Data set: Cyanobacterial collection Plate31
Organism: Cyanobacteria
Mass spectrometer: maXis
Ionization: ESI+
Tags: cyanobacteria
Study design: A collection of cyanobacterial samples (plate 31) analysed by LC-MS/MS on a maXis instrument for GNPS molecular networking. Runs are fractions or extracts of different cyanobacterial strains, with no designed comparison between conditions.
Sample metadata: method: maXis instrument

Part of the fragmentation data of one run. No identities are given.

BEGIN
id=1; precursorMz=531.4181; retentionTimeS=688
Product m/z   intensity
   529.6600          26
   529.6148          16
   529.5781          22
   442.2373          11
   253.2044          46
   227.0420          16
   210.1705          11
   209.1964          18
   191.1803         100
   129.1208          10
END

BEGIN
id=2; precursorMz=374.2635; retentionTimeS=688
Product m/z   intensity
   372.3849         100
   372.3364          50
   342.3604          67
   340.3424          52
   281.0006          53
   166.1333          63
   140.1075          56
   135.0874          49
   128.1116          82
   117.0162          53
END

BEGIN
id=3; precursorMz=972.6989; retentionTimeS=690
Product m/z   intensity
   971.0413          54
   970.0336          28
   969.0343          19
   577.6497          16
   453.5234          13
   448.3888          19
   418.3921          12
   417.3906          25
   416.3873         100
   366.3867          36
END

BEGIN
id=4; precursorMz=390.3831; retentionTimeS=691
Product m/z   intensity
   388.3766          13
   388.3042           8
   323.3854          13
   322.3805         100
   307.0618          10
   277.3021           8
   222.2075          11
   200.8340          12
   123.8841           9
   122.1046          12
END

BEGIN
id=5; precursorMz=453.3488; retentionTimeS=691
Product m/z   intensity
   451.5387          29
   451.2196          24
   431.2464          27
   413.4681          31
   364.4466          23
   204.2164          23
   189.1112          23
   188.1158          29
   187.1092         100
   134.9809          23
END

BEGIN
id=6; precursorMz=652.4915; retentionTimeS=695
Product m/z   intensity
   650.7181          59
   649.7350          49
   648.7482          15
   402.4360          39
   399.4104          15
   382.4645          19
   381.4543          39
   380.4488         100
   373.3409          16
   328.3979          18
END

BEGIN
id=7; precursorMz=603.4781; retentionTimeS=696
Product m/z   intensity
   601.6819          16
   600.6947          18
   452.5407          16
   249.2409           6
   186.1391           6
   178.1458          12
   177.1454         100
   168.8502           6
   123.1673           6
    57.0756           6
END

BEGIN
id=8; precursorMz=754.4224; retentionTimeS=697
Product m/z   intensity
   636.5636           4
   635.5653           7
   634.5628          40
   633.5592         100
   588.4979           5
   587.4970          14
   561.4944           8
   560.4986          27
   559.4930          58
   473.4227          10
END

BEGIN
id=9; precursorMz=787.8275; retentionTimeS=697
Product m/z   intensity
   787.8336          44
   785.8761         100
   784.8779          42
   494.7576          87
   468.5589          35
   297.3040          38
   227.0381          51
   223.8991          41
   159.0285          78
    95.1289          35
END

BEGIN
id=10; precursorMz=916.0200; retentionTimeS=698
Product m/z   intensity
   914.0260          17
   913.0296          10
   912.9289          10
   551.4786          16
   523.8033          39
   522.8050         100
   417.3940          27
   416.3860          79
   366.3857          32
   174.1555          10
END

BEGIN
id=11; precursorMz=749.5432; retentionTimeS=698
Product m/z   intensity
   747.8309         100
   747.7322          15
   707.8168          16
   633.5615          98
   587.4929          17
   559.4900          80
   496.4946          19
   495.4922          60
   473.4210          18
   311.3814          15
END

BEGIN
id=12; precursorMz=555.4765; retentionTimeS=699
Product m/z   intensity
   553.6535         100
   553.4927          52
   552.6384          48
   509.1417          40
   484.5797          38
   354.0555          38
   301.3086          38
   299.3205          52
   279.3307          36
   121.1474          39
END

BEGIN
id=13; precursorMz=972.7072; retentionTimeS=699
Product m/z   intensity
   971.0443          15
   970.0322          15
   969.0413          12
   579.7122          13
   448.3911          16
   446.4155          10
   418.3853          14
   417.3925          38
   416.3915         100
   227.0476           9
END

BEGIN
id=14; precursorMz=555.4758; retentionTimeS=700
Product m/z   intensity
   553.6980          45
   553.6381          57
   547.4727          30
   301.3225          50
   299.3148         100
   293.2467          29
   279.2542          28
   208.0314          31
   147.1684          27
   145.1561          27
END

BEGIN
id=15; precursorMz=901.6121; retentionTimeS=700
Product m/z   intensity
   899.9893          42
   899.9360          48
   899.9103          49
   897.9960          67
   623.5344          57
   592.4999          46
   591.4900         100
   563.4948          74
   559.4539          44
   344.3954          52
END

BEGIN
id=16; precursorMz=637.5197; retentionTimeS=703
Product m/z   intensity
   635.7014          74
   635.5842          56
   634.7499          63
   634.6870          72
   567.7014          40
   561.4926          45
   423.4683         100
   363.0739          58
   195.1768          39
   146.1765          37
END

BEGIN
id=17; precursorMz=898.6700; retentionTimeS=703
Product m/z   intensity
   896.9931          89
   895.9230          17
   894.9059          32
   591.4878          28
   541.4562          20
   540.4579          32
   539.4534          30
   417.3920          21
   416.3867         100
   366.3837          26
END

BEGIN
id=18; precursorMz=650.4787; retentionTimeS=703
Product m/z   intensity
   648.7399          39
   648.7115          44
   647.7020          50
   620.6222          36
   584.6625          34
   583.6562         100
   390.3878          39
   380.4489          48
   342.4135          55
   319.3515          63
END

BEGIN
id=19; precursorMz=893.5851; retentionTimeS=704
Product m/z   intensity
   615.4995           6
   541.4583           9
   540.4605          44
   539.4553         100
   417.3905           8
   416.3860          54
   366.3840           7
   353.3735           4
   322.3352           3
   275.3085           5
END

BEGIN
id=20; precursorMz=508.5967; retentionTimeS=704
Product m/z   intensity
   469.5013          94
   464.7216          77
   421.2052          88
   332.4059          94
   305.3609          92
   260.2411         100
   240.9817          98
   232.2735          88
   212.2120          84
   163.1816          94
END

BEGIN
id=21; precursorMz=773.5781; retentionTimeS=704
Product m/z   intensity
   771.8837          61
   771.7820          76
   770.8961          85
   731.8728          60
   709.7495          72
   639.5361          55
   495.7639          71
   494.7495          71
   376.3878          71
   227.0396         100
END

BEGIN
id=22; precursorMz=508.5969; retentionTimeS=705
Product m/z   intensity
   506.7550         100
   506.6047          80
   505.7080          51
   482.3431          54
   469.5209          79
   403.4502          50
   288.2944          48
   278.7953          49
   228.1928          68
   131.1369          50
END

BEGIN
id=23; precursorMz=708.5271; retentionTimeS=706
Product m/z   intensity
   706.7880          46
   639.7502          18
   587.5089          18
   433.3864          29
   432.3864         100
   324.3156          18
   270.2987          21
   269.2974          47
   227.0372          21
   122.1078          21
END

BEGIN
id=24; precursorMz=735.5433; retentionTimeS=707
Product m/z   intensity
   733.8199          72
   732.8262          48
   731.8460          48
   731.8055         100
   619.5452          58
   559.5036          78
   494.7663          76
   288.1420          41
   249.2538          43
   227.0413          79
END

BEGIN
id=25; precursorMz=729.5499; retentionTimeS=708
Product m/z   intensity
   727.7982           3
   726.8100           5
   726.7649           3
   688.7269           6
   687.7136          24
   686.7092          79
   685.7068         100
   336.3764           2
END

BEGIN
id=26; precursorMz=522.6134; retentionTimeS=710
Product m/z   intensity
   520.7871          74
   520.5085          77
   465.3565          71
   441.2226          74
   431.8565          78
   388.9989          72
   298.3367          71
   297.3029         100
   166.1343          75
   144.1386          70
END

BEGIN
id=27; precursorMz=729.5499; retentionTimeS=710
Product m/z   intensity
   688.7190           3
   687.7126          16
   686.7085          56
   685.7054         100
END

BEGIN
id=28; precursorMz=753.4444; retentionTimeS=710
Product m/z   intensity
   751.8425          19
   750.8130          13
   709.6578          15
   686.7141          47
   685.7040         100
   682.7322          14
   634.5577          21
   633.5584          24
   560.4954          14
   559.4998          24
END

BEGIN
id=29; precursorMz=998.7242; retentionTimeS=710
Product m/z   intensity
   996.0388           8
   686.7077           8
   685.7059          15
   601.6623           7
   449.3915           9
   416.3928          18
   338.3854          11
   337.3910          13
   336.3835         100
   262.2300           6
END

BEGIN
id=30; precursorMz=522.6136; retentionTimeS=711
Product m/z   intensity
   520.7960         100
   520.0029          60
   462.2168          51
   434.1579          60
   417.1602          55
   363.9912          52
   325.6913          59
   253.7144          48
   233.1127          51
   116.1565          45
END

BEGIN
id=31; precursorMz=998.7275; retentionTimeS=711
Product m/z   intensity
   997.0742          25
   686.7153          17
   685.7067          25
   494.7646          13
   448.3903          13
   416.3914          39
   337.3871          38
   336.3834         100
   333.3416          20
   332.3470          13
END

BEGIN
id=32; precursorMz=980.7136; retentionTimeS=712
Product m/z   intensity
   979.0035          12
   977.0820          18
   976.9835          21
   902.8865          12
   686.7126          35
   685.7080          44
   448.3927          20
   430.3841          12
   318.3653         100
   317.3317          18
END

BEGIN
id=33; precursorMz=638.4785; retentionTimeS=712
Product m/z   intensity
   636.6974          67
   635.5765          66
   561.5269          55
   557.6279          56
   556.6425          85
   523.6340          45
   459.5055          46
   331.3988          54
   330.3998         100
   159.0262          46
END

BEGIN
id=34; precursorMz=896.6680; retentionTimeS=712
Product m/z   intensity
   894.9180          12
   893.9106          24
   593.5134          11
   591.5015          10
   540.4609          20
   539.4604          40
   417.3966          12
   416.3915         100
   366.3872          17
   235.2247          10
END

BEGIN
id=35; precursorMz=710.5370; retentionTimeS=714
Product m/z   intensity
   708.7938         100
   664.7147          56
   663.7139          94
   551.5534          54
   497.4654          34
   496.4619          38
   495.4642          97
   432.3894          98
   269.2940          79
   122.1035          32
END

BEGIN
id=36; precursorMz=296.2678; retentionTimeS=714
Product m/z   intensity
   271.1839          19
   227.0420          29
   223.2591          21
   210.2195          19
   184.9542          21
   159.0272          42
   142.1431         100
   125.1191          21
    95.1244          18
    56.9613          26
END

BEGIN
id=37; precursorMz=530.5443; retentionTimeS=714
Product m/z   intensity
   528.7576          86
   527.8026          57
   527.5190          91
   397.1423          53
   332.3382          48
   227.0345         100
   205.9496          49
   171.1916          65
   160.0342          67
    56.0128          59
END

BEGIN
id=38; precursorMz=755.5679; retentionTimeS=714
Product m/z   intensity
   753.7961          44
   710.6505          32
   687.7376          57
   686.7290          90
   685.7062         100
   634.5596          38
   633.5606          94
   561.4884          32
   559.4820          65
   499.5447          33
END

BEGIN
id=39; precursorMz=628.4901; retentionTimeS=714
Product m/z   intensity
   626.7271          76
   625.7090          43
   404.2826          48
   394.3923          50
   381.4545          69
   380.4471         100
   376.3772          81
   358.3604          59
   167.1603          46
   136.0923          71
END

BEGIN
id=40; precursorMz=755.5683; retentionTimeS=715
Product m/z   intensity
   753.8928          37
   752.8516          30
   711.6967          42
   686.7870          62
   685.7800          92
   685.7363         100
   634.5807          30
   633.5807          76
   559.5356          29
   559.4971          28
END

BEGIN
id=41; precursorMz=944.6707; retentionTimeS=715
Product m/z   intensity
   942.0515          19
   941.0640          18
   418.4042          23
   417.4096          59
   416.4042         100
   344.4040          18
   299.3251          27
   298.3153          17
   297.3077          18
   227.0532          22
END

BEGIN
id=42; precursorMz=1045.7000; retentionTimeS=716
Product m/z   intensity
  1044.1366          52
   792.7944          71
   791.7873          59
   494.7879          46
   463.4416          43
   431.1054          53
   416.4171         100
   382.4112          54
   366.3948          52
   227.0506          55
END

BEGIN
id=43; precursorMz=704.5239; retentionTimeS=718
Product m/z   intensity
   702.8153          29
   640.7713          32
   639.7651          43
   635.7448          30
   620.5627          36
   619.5567          47
   559.5153          42
   402.4504          54
   380.4577         100
   159.0321          31
END

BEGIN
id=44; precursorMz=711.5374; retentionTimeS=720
Product m/z   intensity
   709.8749          58
   709.8099          70
   708.8867          55
   708.8126         100
   643.7563          85
   551.5515          69
   549.6890          59
   432.3911          52
   268.2762          55
   174.1534          57
END

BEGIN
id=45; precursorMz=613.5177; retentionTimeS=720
Product m/z   intensity
   611.7138          58
   611.7043          49
   610.6993          85
   549.6703          29
   522.6484          29
   360.3738          34
   359.3612          39
   358.3615         100
   172.1856          44
    54.9453          32
END

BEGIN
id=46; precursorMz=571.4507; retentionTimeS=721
Product m/z   intensity
   569.7144         100
   569.6545          86
   568.7197          95
   568.6548          52
   530.7383          93
   453.5056          51
   319.3525          61
   174.2103          59
   145.1591          84
   103.0799          50
END

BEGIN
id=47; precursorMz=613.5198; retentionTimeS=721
Product m/z   intensity
   611.7146         100
   610.7119          43
   360.3756          59
   359.3673          43
   358.3644          57
   344.3902          34
   318.3111          31
   269.1062          31
   173.2055          31
   107.1286          32
END

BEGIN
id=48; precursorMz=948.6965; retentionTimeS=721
Product m/z   intensity
   947.0208          26
   946.0238          19
   945.0164          16
   650.6813           9
   418.3901          13
   417.3919          39
   416.3905         100
   366.3820           9
   322.3362           7
   297.2953           7
END

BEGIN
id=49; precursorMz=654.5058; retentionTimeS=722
Product m/z   intensity
   651.7639          59
   651.7149          52
   403.4241          58
   397.3996          42
   380.4401         100
   360.3832          92
   352.3706          44
   351.3677          68
   159.0207          46
   147.1531          47
END

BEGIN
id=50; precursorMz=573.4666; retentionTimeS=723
Product m/z   intensity
   571.6590         100
   570.7041          28
   551.5978          26
   531.7455          36
   530.7355          73
   351.3610          42
   320.3533          28
   319.3513          57
   293.2979          31
   157.1686          29
END

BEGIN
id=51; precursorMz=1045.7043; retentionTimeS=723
Product m/z   intensity
  1044.1204          35
  1044.0587          35
  1044.0410          41
  1043.0701          31
   793.7674          35
   792.7658          53
   791.7629         100
   431.0840          45
   363.0660          55
   227.0440          74
END

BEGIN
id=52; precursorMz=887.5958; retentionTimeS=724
Product m/z   intensity
   610.5332          35
   609.5253         100
   608.5210          43
   607.5437          18
   592.5156          27
   591.5104          56
   550.4821          16
   549.4821          19
   539.4685          31
   494.7777          19
END

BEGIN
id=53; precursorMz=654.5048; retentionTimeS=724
Product m/z   intensity
   652.7521         100
   651.7436          85
   585.6986          55
   402.4430          48
   381.4630          42
   360.3878          84
   351.3745          38
   341.3232          38
   153.2004          42
   150.1945          38
END

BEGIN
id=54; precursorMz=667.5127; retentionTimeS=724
Product m/z   intensity
   665.7889          95
   665.7735         100
   664.7454          42
   376.3917          89
   374.3737          86
   363.0896          49
   358.3684          53
   342.3321          33
   213.1980          31
   159.0263          49
END

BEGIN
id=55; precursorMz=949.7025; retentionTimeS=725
Product m/z   intensity
   948.0577          44
   947.0483          25
   946.0490          35
   418.3958          28
   417.4013          30
   416.4015         100
   398.3904          14
   366.3923          28
   354.3855          12
   325.3450          13
END

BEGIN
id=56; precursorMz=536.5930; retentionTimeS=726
Product m/z   intensity
   534.6249         100
   533.6801          85
   492.7593          90
   388.4735          87
   360.4470          87
   285.2990          89
   249.2573          97
   201.0285          85
   161.1662          95
   159.0278          82
END

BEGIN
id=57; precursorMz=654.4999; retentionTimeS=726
Product m/z   intensity
   652.7495         100
   651.7802           9
   651.7015           9
   585.6942          14
   360.3884          17
   351.3773          11
   333.3133           9
   330.4084          14
   328.3478           9
   227.0500          14
END

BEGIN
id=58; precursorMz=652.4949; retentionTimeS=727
Product m/z   intensity
   650.7191          97
   587.7247          53
   586.6848          61
   380.4512          50
   380.0833          54
   375.3612         100
   373.3437          72
   244.0434          67
   227.0408          63
   159.0271          55
END

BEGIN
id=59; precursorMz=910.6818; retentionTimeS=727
Product m/z   intensity
   908.9643          27
   908.9181          18
   907.9440          26
   631.5076          23
   629.4954          24
   431.4109          33
   430.4103         100
   416.3889          34
   227.0420          25
   159.0278          26
END

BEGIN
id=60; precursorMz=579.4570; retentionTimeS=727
Product m/z   intensity
   577.6967           8
   576.7085          10
   540.6607           8
   448.0907          10
   351.3734          11
   325.3545          10
   325.3292          11
   324.3268          23
   323.3259         100
   279.3404           7
END

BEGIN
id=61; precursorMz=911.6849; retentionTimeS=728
Product m/z   intensity
   910.0007          66
   909.9146          32
   909.0526          32
   908.9139          35
   907.9039          30
   629.5141          32
   580.4490          49
   430.4069         100
   416.3901          56
   275.2975          31
END

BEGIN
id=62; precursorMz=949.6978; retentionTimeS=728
Product m/z   intensity
   948.0237          22
   947.0264          44
   946.8291           8
   946.0173          13
   638.5163           9
   418.3929          12
   417.3884          35
   416.3864         100
   376.3928           9
   366.3824           9
END

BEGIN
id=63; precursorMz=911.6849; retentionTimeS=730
Product m/z   intensity
   909.9993          29
   909.9424          32
   908.9211          24
   907.9967          23
   907.9130          27
   579.4478          26
   431.4141          24
   430.4112         100
   416.3879          48
   227.0429          28
END

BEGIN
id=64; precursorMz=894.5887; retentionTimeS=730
Product m/z   intensity
   892.9799          21
   614.5074          16
   593.5078          21
   540.4577          42
   539.4551         100
   417.3907          17
   416.3868          30
   399.3650          15
   366.3814          17
   344.3933          17
END

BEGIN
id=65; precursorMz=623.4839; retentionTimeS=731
Product m/z   intensity
   621.6996          43
   620.7556          29
   620.6497          19
   608.9235          16
   542.0682          18
   372.3798         100
   340.3451          22
   243.0721          17
   227.0488          15
   187.2019          15
END

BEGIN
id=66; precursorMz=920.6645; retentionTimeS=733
Product m/z   intensity
   917.9415          29
   641.5490          15
   579.4913          11
   552.4890          11
   418.3899          22
   417.3893          51
   416.3853         100
   366.3808          18
   344.3977          10
   174.1588          11
END

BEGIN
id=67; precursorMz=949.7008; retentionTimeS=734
Product m/z   intensity
   948.0255          21
   947.9470          13
   947.0164          23
   946.0237          37
   418.3955          28
   417.3909          54
   416.3849         100
   366.3845          31
   355.3894          12
   354.3896          13
END

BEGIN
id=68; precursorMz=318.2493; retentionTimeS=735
Product m/z   intensity
   316.2781          79
   252.8994          98
   251.2275          81
   232.9448          83
   183.1660          75
   182.0202          79
   116.1025         100
END

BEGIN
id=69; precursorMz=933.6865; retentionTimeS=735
Product m/z   intensity
   932.0576          57
   932.0151          65
   931.0468          48
   929.9548          50
   591.5027          60
   562.5203          75
   431.4050          54
   430.4112          98
   416.3889         100
   227.0423          75
END

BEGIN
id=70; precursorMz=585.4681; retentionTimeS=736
Product m/z   intensity
   583.7595         100
   583.6990          95
   563.6119          65
   547.5842          64
   332.0618          65
   328.3289          65
   327.3570          99
   308.2971          64
   193.1563          65
   132.9669          65
END

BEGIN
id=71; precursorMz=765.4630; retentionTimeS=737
Product m/z   intensity
   763.8737          52
   699.8039          37
   563.6221          47
   533.4644          70
   522.7982          40
   516.4508          55
   515.4515         100
   499.1078          49
   488.4612          35
   487.4425          47
END

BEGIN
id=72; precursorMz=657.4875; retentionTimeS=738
Product m/z   intensity
   655.7499          10
   591.7207          13
   590.7232          34
   589.7170         100
   558.7930           6
   388.3910           6
   376.3806           7
   361.3825           6
   360.3748           8
   172.1866           7
END

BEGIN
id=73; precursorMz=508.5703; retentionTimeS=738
Product m/z   intensity
   506.7714          72
   506.7066          64
   506.6676         100
   506.5401          51
   475.1739          42
   471.5403          37
   413.4591          38
   371.3141          43
   367.3889          47
   318.3705          41
END

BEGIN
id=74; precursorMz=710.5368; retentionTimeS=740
Product m/z   intensity
   708.8160          25
   708.8074          24
   708.7827          28
   707.7899          31
   495.7639          18
   434.3886          20
   433.3936          29
   432.3935         100
   269.2976          46
   122.1042          27
END

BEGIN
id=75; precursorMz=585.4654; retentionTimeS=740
Product m/z   intensity
   583.7298          46
   583.6724          73
   582.6832         100
   450.0951          39
   358.8471          36
   332.9654          36
   329.1516          38
   244.0361          37
   217.2081          39
   116.0973          35
END

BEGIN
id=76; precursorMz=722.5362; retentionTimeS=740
Product m/z   intensity
   720.7759          17
   720.7321          19
   719.8326          19
   686.7188          22
   685.7130         100
   590.7238          16
   589.7201          26
   586.6965          18
   585.6871          14
   412.3593          61
END

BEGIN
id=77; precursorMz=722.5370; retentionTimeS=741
Product m/z   intensity
   719.7783          16
   686.7115          51
   685.7103         100
   589.7231          27
   585.6788          18
   446.4262          17
   412.3583          35
   312.2655          17
   196.1907          17
   159.0266          26
END

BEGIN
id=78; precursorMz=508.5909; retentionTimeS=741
Product m/z   intensity
   506.7754          18
   506.6810         100
   505.6159          17
   464.7033          20
   458.5160          11
   331.7308          11
   308.3592          12
   135.1568          12
   134.9193          12
   134.1596          11
END

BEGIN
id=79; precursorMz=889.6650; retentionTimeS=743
Product m/z   intensity
   888.0223          21
   887.9268         100
   886.9850          17
   610.5286          27
   609.5172          66
   608.4979          35
   591.5021          36
   549.4700          41
   539.4626          84
   227.0428          24
END

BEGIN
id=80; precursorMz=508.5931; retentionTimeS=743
Product m/z   intensity
   506.6780         100
   475.5040          11
   388.7643           9
   371.3411          10
   331.7314          12
   274.2696          10
   259.2504           9
   227.0543          11
   182.1590           9
   134.1486          11
END

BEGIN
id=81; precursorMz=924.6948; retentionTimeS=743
Product m/z   intensity
   923.0310          27
   922.3867          12
   922.0729          13
   921.9642          12
   920.9669          12
   417.3996          22
   416.3920         100
   366.3880          27
   353.3817          14
   275.3109          14
END

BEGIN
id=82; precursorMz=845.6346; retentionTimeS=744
Product m/z   intensity
   844.0276          99
   843.5981          59
   842.9681         100
   725.8115          60
   619.5522          75
   560.4891         100
   533.4727          88
   503.4654          60
   378.7414          67
   227.0402          84
END

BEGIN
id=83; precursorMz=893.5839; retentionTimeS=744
Product m/z   intensity
   892.0062          19
   891.9115          23
   890.9895          32
   889.9908          33
   889.9214          16
   824.0103          14
   610.5125          16
   540.4670          64
   539.4606         100
   520.4473          14
END

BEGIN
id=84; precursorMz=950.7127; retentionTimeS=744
Product m/z   intensity
   949.0505          49
   948.0574          13
   947.0175          23
   702.7324          13
   675.5513          12
   418.3883          14
   417.3909          25
   416.3894         100
   398.3701          15
   366.3937          27
END

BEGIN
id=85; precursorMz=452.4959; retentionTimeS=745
Product m/z   intensity
   450.9233          31
   391.2532          44
   378.4640         100
   322.3777          31
   307.0442          30
   249.2880          30
   219.1880          35
   187.1153          31
   167.2183          30
   120.9504          30
END

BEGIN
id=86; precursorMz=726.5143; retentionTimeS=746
Product m/z   intensity
   724.8140          11
   723.8027          11
   687.7036          10
   686.7123          55
   685.7083         100
   589.7189           8
   444.3957          10
   437.4524           9
   413.3707          12
   412.3485          25
END

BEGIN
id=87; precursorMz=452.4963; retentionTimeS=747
Product m/z   intensity
   450.3898          64
   450.2039          56
   449.3765          55
   446.7472          69
   393.0580          62
   378.4554         100
   351.4048          67
   335.3318          60
   318.0197          62
   134.1433          70
END

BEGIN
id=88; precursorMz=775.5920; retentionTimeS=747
Product m/z   intensity
   773.9613         100
   771.8478          60
   710.7990          77
   432.3845          81
   378.4212          60
   367.3893          58
   325.2775          59
   323.2701          61
   220.2417          60
   199.1369          61
END

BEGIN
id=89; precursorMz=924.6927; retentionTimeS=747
Product m/z   intensity
   923.0070          56
   922.3314          12
   573.4628          11
   418.3791          12
   417.3893          33
   416.3806         100
   367.3821          14
   366.3785          21
   276.3084          12
   227.0428          20
END

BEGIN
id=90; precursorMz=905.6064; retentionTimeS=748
Product m/z   intensity
   903.9426          19
   902.9366          24
   901.9258          16
   629.5162          15
   628.5165          32
   627.5174         100
   626.5033          44
   591.4830          16
   567.4718          37
   227.0341          35
END

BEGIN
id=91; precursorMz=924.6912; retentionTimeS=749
Product m/z   intensity
   923.0087          34
   921.9958          17
   921.9438          18
   573.4622          24
   537.4434          15
   417.3822          22
   416.3824         100
   366.3819          18
   344.3893          20
   322.3326          13
END

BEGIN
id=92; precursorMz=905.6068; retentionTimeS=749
Product m/z   intensity
   903.9260          49
   902.9918          60
   648.6442          40
   628.5248          86
   627.5198         100
   626.5191          91
   568.4865          42
   567.4759          79
   398.3661          74
   227.0393          75
END

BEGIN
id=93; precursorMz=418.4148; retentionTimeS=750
Product m/z   intensity
   418.4102          62
   378.8209          60
   361.3296          57
   346.9456          58
   321.2696          71
   300.0048         100
   270.9876          69
   219.2183          62
   191.7821          65
   136.1685          66
END

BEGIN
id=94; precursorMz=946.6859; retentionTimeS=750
Product m/z   intensity
   945.0154          18
   495.7637          17
   494.7481          25
   418.3909          18
   417.3929          21
   416.3845         100
   413.3990          13
   366.3824          25
   275.2940          14
   227.0403          31
END

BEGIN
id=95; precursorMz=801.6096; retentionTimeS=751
Product m/z   intensity
   801.6096         100
   799.6517           2
   798.6261           3
   797.6877           2
   665.5095           2
   522.6052           3
   362.9364           3
   323.1554           3
   226.9581           3
   158.9689           2
END

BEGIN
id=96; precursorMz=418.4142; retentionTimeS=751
Product m/z   intensity
   418.4148         100
   416.4031           5
   416.2761           4
   415.2209           5
   335.2381           5
   295.1232           4
   263.1288           4
   253.1493           7
   215.1723           4
   124.8353           4
END

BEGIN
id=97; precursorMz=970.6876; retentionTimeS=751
Product m/z   intensity
   970.6897          42
   702.9100           9
   577.4400          12
   430.9268          10
   417.2390          23
   416.2332         100
   366.2533          30
   354.2530           8
   323.2104          11
   174.0956          10
END
